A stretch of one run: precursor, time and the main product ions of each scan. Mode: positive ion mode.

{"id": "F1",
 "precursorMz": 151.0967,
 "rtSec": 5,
 "mz": [65.0392, 79.0494, 81.0628, 89.0541, 91.0503, 93.0516, 93.0659, 105.0620, 106.0603, 109.0572, 123.0696, 123.1094, 133.0828, 134.0861],
 "intensity": [111, 225, 62, 999, 88, 67, 44, 283, 95, 264, 153, 102, 690, 373]}

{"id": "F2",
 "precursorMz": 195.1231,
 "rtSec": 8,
 "mz": [88.9324, 92.9270, 114.9460, 116.9614, 134.9715, 152.9801],
 "intensity": [136, 23, 69, 999, 63, 25]}

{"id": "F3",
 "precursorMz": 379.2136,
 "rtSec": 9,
 "mz": [145.9118, 149.0227, 154.9314, 172.9422, 195.0350, 196.9399, 214.9524, 217.0205, 232.9661, 256.8834, 256.9621, 257.0035, 258.9420, 258.9642, 274.9744, 275.0062, 276.9481, 298.9505, 318.9800, 319.0024, 336.9432, 337.0222],
 "intensity": [56, 125, 58, 143, 51, 43, 999, 64, 189, 68, 262, 93, 109, 156, 131, 63, 77, 49, 91, 166, 52, 65]}

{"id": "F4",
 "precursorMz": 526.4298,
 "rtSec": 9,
 "mz": [89.0603, 133.0822, 177.1140, 281.9223, 327.1991, 341.1844, 360.8954, 405.9413, 405.9661, 526.4246],
 "intensity": [78, 62, 27, 55, 721, 91, 94, 406, 165, 999]}

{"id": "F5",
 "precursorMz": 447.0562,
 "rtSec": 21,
 "mz": [112.8894, 114.8860, 116.8845, 177.0332, 179.0304, 181.0265, 181.9876, 188.8146, 260.7477, 262.7420, 264.7396, 266.7378, 285.0295, 287.0259, 315.0691, 336.6707, 338.0294, 338.6681, 340.0273, 340.6651, 391.6703, 393.6668],
 "intensity": [237, 265, 40, 52, 89, 33, 38, 38, 41, 334, 453, 112, 55, 65, 30, 259, 42, 999, 101, 592, 34, 66]}

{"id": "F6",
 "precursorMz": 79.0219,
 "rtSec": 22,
 "mz": [59.9652, 61.0100, 62.0154, 62.9882, 63.9964, 64.9682, 79.0186],
 "intensity": [22, 170, 74, 78, 999, 24, 760]}

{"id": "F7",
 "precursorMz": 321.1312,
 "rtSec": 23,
 "mz": [112.8956, 114.8923, 136.9377, 136.9477, 138.9383, 140.9350, 170.8544, 186.8259, 188.8220, 220.9357, 220.9440, 222.9445, 222.9858, 238.9079, 244.7835, 246.7858, 262.7462, 262.7610, 321.1320],
 "intensity": [490, 265, 17, 11, 145, 81, 13, 72, 69, 11, 41, 38, 53, 34, 75, 262, 28, 32, 999]}

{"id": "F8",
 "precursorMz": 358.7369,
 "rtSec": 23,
 "mz": [112.8955, 186.8268, 260.7595, 276.8998, 284.8064, 342.1983, 358.7381],
 "intensity": [999, 62, 396, 24, 227, 21, 125]}

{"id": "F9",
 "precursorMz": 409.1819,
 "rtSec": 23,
 "mz": [112.8957, 114.8928, 136.9405, 138.9393, 210.8720, 212.8709, 212.9681, 234.9173, 236.9158, 260.7567, 308.8479, 310.8467, 409.1804],
 "intensity": [315, 536, 187, 57, 81, 284, 55, 92, 43, 29, 129, 999, 673]}

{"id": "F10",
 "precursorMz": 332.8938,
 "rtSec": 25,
 "mz": [136.9402, 234.9174, 332.8943],
 "intensity": [999, 623, 150]}

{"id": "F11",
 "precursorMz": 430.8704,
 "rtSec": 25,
 "mz": [136.9398, 234.9169, 332.8936, 430.8698],
 "intensity": [869, 999, 850, 111]}

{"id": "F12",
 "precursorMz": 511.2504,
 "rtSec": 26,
 "mz": [94.9315, 114.8936, 136.9423, 138.9389, 166.9450, 176.8711, 214.8696, 236.9113, 249.0370, 264.9912, 270.9461, 308.8542, 310.8422, 316.9137, 331.0740, 352.9389, 352.9550, 362.9897, 450.9263, 505.4120, 511.2493],
 "intensity": [23, 90, 58, 7, 46, 63, 52, 18, 14, 29, 205, 42, 31, 32, 108, 22, 138, 11, 114, 13, 999]}

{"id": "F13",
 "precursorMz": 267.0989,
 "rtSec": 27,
 "mz": [94.9258, 94.9345, 98.9867, 121.0661, 121.1033, 136.9383, 149.0246, 154.0462, 166.9570, 168.9465, 211.0060, 267.0996],
 "intensity": [73, 40, 41, 30, 30, 16, 33, 17, 88, 275, 60, 999]}

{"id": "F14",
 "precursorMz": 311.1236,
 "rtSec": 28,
 "mz": [59.0661, 94.9291, 94.9373, 112.8948, 114.8930, 135.0782, 136.9392, 138.9339, 138.9415, 168.8590, 176.8723, 181.0530, 193.0997, 209.1153, 210.8697, 212.8706, 212.9697, 234.9117, 237.1120, 266.8381, 293.1699, 311.1279],
 "intensity": [61, 137, 68, 405, 975, 92, 260, 45, 70, 58, 72, 53, 41, 476, 86, 376, 142, 46, 369, 227, 170, 999]}

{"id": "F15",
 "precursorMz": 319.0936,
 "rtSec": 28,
 "mz": [94.9295, 112.8969, 136.9397, 138.9370, 160.8941, 176.8739, 176.9328, 178.8748, 198.9497, 218.9421, 220.8969, 220.9413, 220.9622, 220.9979, 234.9210, 236.9159, 236.9440, 274.9120, 319.0954],
 "intensity": [52, 19, 167, 200, 21, 18, 27, 7, 19, 26, 12, 90, 8, 5, 17, 72, 11, 37, 999]}

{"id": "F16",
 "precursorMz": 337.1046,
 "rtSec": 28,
 "mz": [94.9318, 96.9251, 112.8969, 114.8936, 136.9413, 136.9475, 138.9370, 140.9374, 176.8750, 178.8713, 178.8801, 180.9664, 192.8997, 194.9035, 238.9118, 254.9141, 254.9677, 255.1319, 262.7629, 292.8832, 292.8993, 337.1052],
 "intensity": [53, 153, 273, 70, 161, 38, 331, 39, 325, 102, 29, 58, 121, 106, 370, 43, 52, 78, 53, 102, 37, 999]}

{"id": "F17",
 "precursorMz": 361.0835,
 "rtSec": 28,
 "mz": [94.9299, 96.9243, 112.8930, 112.9003, 114.8926, 136.9417, 136.9779, 178.8733, 180.9657, 242.7953, 262.7603, 274.9093, 278.9610, 279.0718, 301.0369, 316.7216, 316.9592],
 "intensity": [321, 66, 398, 71, 107, 449, 999, 179, 218, 208, 209, 597, 864, 390, 116, 119, 998]}

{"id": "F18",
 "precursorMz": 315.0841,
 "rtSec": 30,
 "mz": [59.0620, 86.0945, 98.9746, 136.9374, 176.8709, 178.8685, 196.8595, 217.0074, 232.9920, 242.0610, 254.8946, 254.9742, 315.0840],
 "intensity": [224, 89, 21, 182, 57, 100, 15, 47, 155, 67, 120, 220, 999]}

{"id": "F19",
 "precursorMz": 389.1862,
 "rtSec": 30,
 "mz": [79.0567, 105.0706, 106.0745, 107.0762, 112.8972, 116.9665, 119.0494, 121.0670, 129.0477, 136.9409, 147.0676, 149.0756, 152.9846, 162.9405, 176.8712, 195.0350, 276.1720, 291.0731, 354.2034, 371.0525, 371.1973, 389.1893],
 "intensity": [22, 321, 260, 62, 43, 54, 23, 31, 20, 16, 13, 25, 13, 18, 18, 246, 23, 47, 26, 83, 27, 999]}

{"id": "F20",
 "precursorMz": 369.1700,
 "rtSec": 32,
 "mz": [59.0607, 79.0519, 105.0679, 112.8960, 157.0956, 165.0869, 270.9456, 369.1682],
 "intensity": [28, 44, 415, 51, 46, 63, 533, 999]}

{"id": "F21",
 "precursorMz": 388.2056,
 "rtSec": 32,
 "mz": [69.0346, 77.0393, 79.0532, 93.0726, 104.0543, 105.0691, 106.0728, 119.0475, 120.0513, 121.0634, 122.0680, 129.0542, 147.0643, 267.1168, 268.1233, 282.1059, 370.1784],
 "intensity": [26, 35, 38, 22, 21, 999, 581, 40, 36, 110, 55, 37, 33, 47, 39, 37, 22]}

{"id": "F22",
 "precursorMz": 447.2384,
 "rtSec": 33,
 "mz": [59.0607, 59.0835, 60.0639, 119.0870, 133.0684, 176.8738, 195.0270, 195.0422, 253.1010, 429.1857, 430.1233, 430.1929, 430.2213, 447.2383],
 "intensity": [373, 14, 51, 10, 29, 12, 19, 10, 18, 14, 9, 46, 14, 999]}

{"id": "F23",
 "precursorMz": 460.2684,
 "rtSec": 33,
 "mz": [74.0947, 107.0870, 119.0840, 127.0381, 129.0507, 133.0697, 135.0787, 147.0617, 281.1379, 397.2053, 415.2103, 443.2133, 460.2681],
 "intensity": [28, 46, 539, 44, 35, 19, 163, 28, 126, 46, 586, 28, 999]}

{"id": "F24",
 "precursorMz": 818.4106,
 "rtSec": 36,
 "mz": [119.0848, 135.0792, 267.1220, 281.1372, 387.1798, 404.2068, 415.2112, 432.2378, 818.4102],
 "intensity": [115, 33, 20, 61, 239, 130, 999, 449, 172]}

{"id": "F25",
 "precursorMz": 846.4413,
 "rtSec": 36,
 "mz": [119.0849, 135.0797, 281.1377, 295.1168, 397.1999, 415.2100, 432.2366, 846.4400],
 "intensity": [133, 52, 113, 30, 30, 999, 412, 143]}

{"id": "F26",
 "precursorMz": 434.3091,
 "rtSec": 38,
 "mz": [69.0345, 107.0847, 108.0885, 119.0851, 120.0885, 121.0914, 129.0536, 135.0795, 136.0828, 137.0856, 147.0640, 281.1378, 282.1422, 283.1448, 399.2067, 416.2154, 417.2185, 434.3118],
 "intensity": [23, 53, 32, 615, 406, 102, 25, 245, 174, 67, 21, 37, 90, 101, 30, 52, 999, 55]}

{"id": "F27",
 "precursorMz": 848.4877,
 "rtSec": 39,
 "mz": [119.0851, 120.0884, 135.0799, 281.1379, 282.1422, 415.2122, 416.2157, 417.2188, 432.2380, 433.2420, 434.2448],
 "intensity": [170, 70, 48, 64, 52, 698, 999, 635, 321, 445, 296]}

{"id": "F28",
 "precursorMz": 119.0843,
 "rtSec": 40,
 "mz": [50.0201, 51.0264, 53.0389, 59.0541, 59.0617, 59.0717, 65.0405, 77.0397, 78.0465, 79.0562, 91.0555, 93.0717, 102.0463, 103.0535, 104.0636, 115.0527, 117.0692, 119.0868],
 "intensity": [30, 41, 11, 57, 10, 10, 110, 183, 78, 28, 398, 28, 36, 136, 112, 77, 170, 999]}

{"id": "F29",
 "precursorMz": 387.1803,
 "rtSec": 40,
 "mz": [69.0346, 71.0505, 77.0377, 83.0490, 93.0699, 103.0540, 105.0699, 119.0480, 121.0637, 133.0625, 147.0628, 175.0149, 227.0485, 231.0784, 267.1217, 275.0673, 331.1299, 387.1848],
 "intensity": [12, 13, 12, 14, 22, 16, 498, 15, 83, 12, 14, 235, 19, 30, 35, 55, 571, 999]}

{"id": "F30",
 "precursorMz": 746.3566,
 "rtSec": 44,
 "mz": [119.0859, 135.0809, 149.0594, 281.1404, 332.1528, 415.2104, 416.2188, 432.2384, 453.1669, 454.1709, 746.3621],
 "intensity": [127, 37, 25, 58, 34, 999, 21, 439, 46, 42, 38]}

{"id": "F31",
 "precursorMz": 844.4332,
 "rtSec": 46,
 "mz": [119.0871, 133.0661, 135.0813, 263.1254, 279.1205, 281.1359, 395.1803, 395.2010, 397.2009, 413.1986, 415.2130, 430.2155, 432.2378, 453.1688, 844.4239],
 "intensity": [111, 29, 34, 79, 119, 41, 28, 22, 27, 297, 999, 517, 343, 48, 208]}

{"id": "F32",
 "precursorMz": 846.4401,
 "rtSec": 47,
 "mz": [119.0854, 135.0800, 281.1385, 415.2118, 432.2388, 846.4446],
 "intensity": [102, 32, 74, 999, 273, 97]}

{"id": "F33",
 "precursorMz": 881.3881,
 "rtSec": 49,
 "mz": [437.1950, 453.1647, 467.1825, 881.3839],
 "intensity": [56, 144, 999, 130]}

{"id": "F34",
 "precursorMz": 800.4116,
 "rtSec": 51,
 "mz": [119.0850, 135.0801, 281.1374, 295.1217, 313.1187, 369.1819, 386.2090, 397.2059, 415.2100, 432.2396, 800.4229],
 "intensity": [109, 26, 75, 28, 135, 518, 231, 45, 999, 285, 171]}

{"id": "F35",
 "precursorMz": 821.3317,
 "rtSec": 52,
 "mz": [407.1420, 407.1807, 437.1934, 453.1670, 821.3333],
 "intensity": [117, 299, 390, 999, 63]}

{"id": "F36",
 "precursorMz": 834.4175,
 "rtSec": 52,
 "mz": [286.1478, 355.0758, 356.0730, 415.2048, 419.1773, 419.2276, 419.2594, 420.1856, 420.2175, 420.2744, 420.3033, 433.2466, 437.1846, 437.2156, 438.1938, 438.2343, 453.1590, 453.1815, 579.1232, 772.3787, 834.4291],
 "intensity": [72, 23, 46, 104, 619, 37, 75, 678, 999, 38, 88, 25, 251, 26, 245, 26, 22, 39, 44, 113, 203]}

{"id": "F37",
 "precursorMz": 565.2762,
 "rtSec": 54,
 "mz": [59.0627, 116.9662, 195.0355, 268.9498, 310.9973, 329.0093, 371.0526, 449.1447, 505.1228, 509.2120, 529.0813, 565.2787],
 "intensity": [73, 18, 199, 26, 39, 92, 638, 37, 20, 131, 17, 999]}

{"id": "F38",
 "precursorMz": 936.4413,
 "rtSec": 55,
 "mz": [119.0858, 281.1399, 393.0873, 415.2103, 432.2387, 437.1933, 449.1505, 459.1798, 466.1807, 505.2182, 522.2420, 919.4385, 936.4540],
 "intensity": [118, 152, 96, 999, 358, 40, 733, 46, 24, 108, 331, 47, 333]}

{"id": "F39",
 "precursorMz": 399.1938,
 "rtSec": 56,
 "mz": [83.0500, 119.0843, 129.0720, 175.0146, 175.0535, 199.0742, 227.0483, 235.1477, 283.1117, 287.0663, 299.1565, 338.9678, 343.1294, 399.1927],
 "intensity": [60, 161, 23, 49, 22, 32, 102, 72, 43, 208, 27, 63, 999, 698]}

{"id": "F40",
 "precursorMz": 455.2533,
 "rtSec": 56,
 "mz": [59.0628, 119.0866, 335.1959, 395.1697, 455.2541],
 "intensity": [324, 7, 9, 7, 999]}

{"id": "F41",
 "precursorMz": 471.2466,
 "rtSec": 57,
 "mz": [59.0619, 89.0609, 116.9743, 133.0586, 133.0850, 185.0763, 195.0371, 229.0105, 365.1539, 429.1820, 453.3251, 454.3369, 454.3639],
 "intensity": [300, 94, 27, 173, 48, 136, 999, 151, 191, 207, 177, 266, 266]}

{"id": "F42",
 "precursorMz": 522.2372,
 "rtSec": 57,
 "mz": [260.9921, 337.0237, 393.0865, 449.1485, 505.2162, 522.2408],
 "intensity": [57, 119, 432, 999, 105, 120]}

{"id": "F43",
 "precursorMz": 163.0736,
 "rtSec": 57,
 "mz": [51.0250, 65.0045, 77.0403, 105.0349, 163.0755],
 "intensity": [80, 26, 448, 999, 516]}

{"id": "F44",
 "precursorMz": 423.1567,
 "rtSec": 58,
 "mz": [77.0084, 219.1692, 256.8938, 260.9873, 277.0104, 293.0274, 294.0478, 349.0931, 350.0978, 406.1663, 423.1580],
 "intensity": [6, 8, 9, 6, 12, 13, 28, 76, 109, 174, 999]}

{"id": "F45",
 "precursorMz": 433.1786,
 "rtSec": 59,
 "mz": [91.0556, 107.0871, 119.0852, 120.0898, 129.0539, 133.0655, 134.0677, 135.0806, 136.0842, 147.0659, 281.1373, 282.1404, 295.1184, 296.1183, 398.2120, 415.2075, 416.2132, 433.1788],
 "intensity": [33, 48, 514, 256, 37, 133, 66, 188, 122, 26, 140, 154, 37, 34, 38, 114, 999, 72]}

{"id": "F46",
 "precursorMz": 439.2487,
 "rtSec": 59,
 "mz": [69.0381, 83.0464, 111.0436, 117.0679, 119.0855, 133.0662, 214.9535, 240.1484, 258.9620, 261.1139, 261.1321, 263.1280, 316.9502, 319.1584, 330.9366, 421.2307, 439.2477],
 "intensity": [30, 44, 31, 39, 999, 150, 105, 74, 96, 426, 155, 97, 43, 96, 131, 49, 506]}

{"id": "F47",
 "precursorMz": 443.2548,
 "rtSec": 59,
 "mz": [59.0631, 119.0864, 147.1144, 383.0165, 443.2587],
 "intensity": [668, 104, 43, 38, 999]}

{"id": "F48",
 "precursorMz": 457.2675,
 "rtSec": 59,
 "mz": [59.0632, 101.0217, 119.0863, 121.0966, 129.0530, 133.0988, 135.0791, 161.1314, 177.1211, 180.9807, 256.9728, 332.8149, 336.9705, 337.2001, 337.2266, 355.2167, 397.2255, 423.2504, 440.2555, 440.2705],
 "intensity": [999, 25, 160, 27, 37, 138, 62, 507, 44, 116, 40, 60, 30, 288, 91, 263, 33, 51, 52, 52]}

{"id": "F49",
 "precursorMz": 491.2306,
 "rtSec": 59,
 "mz": [59.0623, 312.8917, 431.1659, 491.2307],
 "intensity": [290, 7, 33, 999]}

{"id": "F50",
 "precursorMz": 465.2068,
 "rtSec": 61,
 "mz": [59.0634, 119.0878, 133.0647, 159.0754, 238.9096, 238.9229, 337.1701, 349.0878, 383.1161, 385.2931, 405.1649, 405.1884, 405.3907, 448.2009],
 "intensity": [620, 37, 224, 25, 155, 155, 74, 225, 118, 999, 445, 121, 162, 43]}

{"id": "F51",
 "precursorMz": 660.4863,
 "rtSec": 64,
 "mz": [89.0586, 131.0719, 133.0850, 175.0963, 177.1142, 265.1625, 274.2712, 309.1943, 466.2288, 503.2961, 503.3222, 563.4166, 619.1755, 643.4504, 643.4731, 660.4846],
 "intensity": [23, 11, 34, 8, 12, 20, 75, 27, 30, 62, 7, 7, 8, 126, 55, 999]}

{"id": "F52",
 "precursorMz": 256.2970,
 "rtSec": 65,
 "mz": [57.0711, 59.0512, 60.0828, 105.0346, 113.9461, 113.9545, 119.0892, 131.9624, 154.9778, 163.0753, 172.9895, 173.9729, 195.9984, 196.0427, 239.1289, 239.1482, 239.2027, 256.3001],
 "intensity": [15, 23, 35, 61, 13, 21, 18, 32, 129, 160, 5, 5, 28, 17, 110, 77, 19, 999]}

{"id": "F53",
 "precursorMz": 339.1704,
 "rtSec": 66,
 "mz": [59.0603, 91.0565, 98.9770, 114.9605, 116.9855, 128.0585, 129.0688, 145.1053, 158.9998, 219.0111, 219.0226, 219.0529, 227.0477, 256.9644, 279.0283, 283.1093, 322.1855, 339.1728],
 "intensity": [45, 75, 323, 126, 64, 89, 261, 47, 471, 276, 116, 226, 808, 126, 196, 999, 141, 936]}

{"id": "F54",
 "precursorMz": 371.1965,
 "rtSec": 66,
 "mz": [59.0624, 116.9682, 119.0847, 133.0654, 145.1022, 157.1025, 159.1260, 185.1303, 195.0358, 221.1460, 232.9948, 268.2623, 280.1032, 293.0054, 311.0198, 329.0085, 335.2940, 371.1922],
 "intensity": [999, 76, 39, 24, 28, 66, 23, 98, 142, 92, 21, 124, 31, 63, 24, 92, 42, 494]}

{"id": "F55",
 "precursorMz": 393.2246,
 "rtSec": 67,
 "mz": [149.0220, 195.0320, 199.0918, 221.0042, 289.9445, 314.9799, 332.9439, 352.1751, 376.2625],
 "intensity": [353, 41, 27, 58, 33, 35, 142, 73, 999]}

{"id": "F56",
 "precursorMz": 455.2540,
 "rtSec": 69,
 "mz": [59.0631, 335.0596, 401.9875, 455.2519],
 "intensity": [999, 29, 43, 978]}

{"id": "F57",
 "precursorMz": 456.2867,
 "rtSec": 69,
 "mz": [59.0624, 60.0650, 98.0979, 138.1300, 156.1386, 157.1010, 183.1181, 207.0910, 337.2033, 397.2018, 412.2717, 456.2851],
 "intensity": [258, 54, 35, 19, 232, 11, 9, 12, 15, 6, 13, 999]}

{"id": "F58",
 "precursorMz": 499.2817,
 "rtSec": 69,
 "mz": [59.0646, 373.9692, 499.2808],
 "intensity": [164, 23, 999]}

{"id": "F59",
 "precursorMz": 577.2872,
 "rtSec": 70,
 "mz": [59.0620, 89.0630, 112.9260, 116.9635, 195.0370, 214.9737, 277.2155, 278.2245, 304.8612, 321.2407, 419.1772, 435.1354, 559.4013, 560.3779, 560.3998, 577.2888],
 "intensity": [126, 16, 9, 15, 37, 6, 35, 10, 15, 22, 71, 13, 10, 25, 20, 999]}

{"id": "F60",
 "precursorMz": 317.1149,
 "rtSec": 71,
 "mz": [67.0569, 82.0747, 86.0999, 95.0817, 98.9733, 109.1002, 121.1079, 149.1297, 150.1318, 164.1549, 196.9173, 196.9557, 244.0723, 256.9619, 256.9754, 264.2386, 264.2524, 274.9750, 282.2501, 300.2558, 300.2643, 317.1138],
 "intensity": [12, 21, 14, 22, 15, 32, 34, 37, 28, 29, 64, 43, 24, 149, 37, 112, 25, 146, 253, 51, 159, 999]}

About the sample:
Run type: pooled QC
Method: positive ion mode
Dataset: Metabolomics Workbench ST000667 - GNPS - Diabetic Microvascular Plasma/Tissue Comparison
Accession: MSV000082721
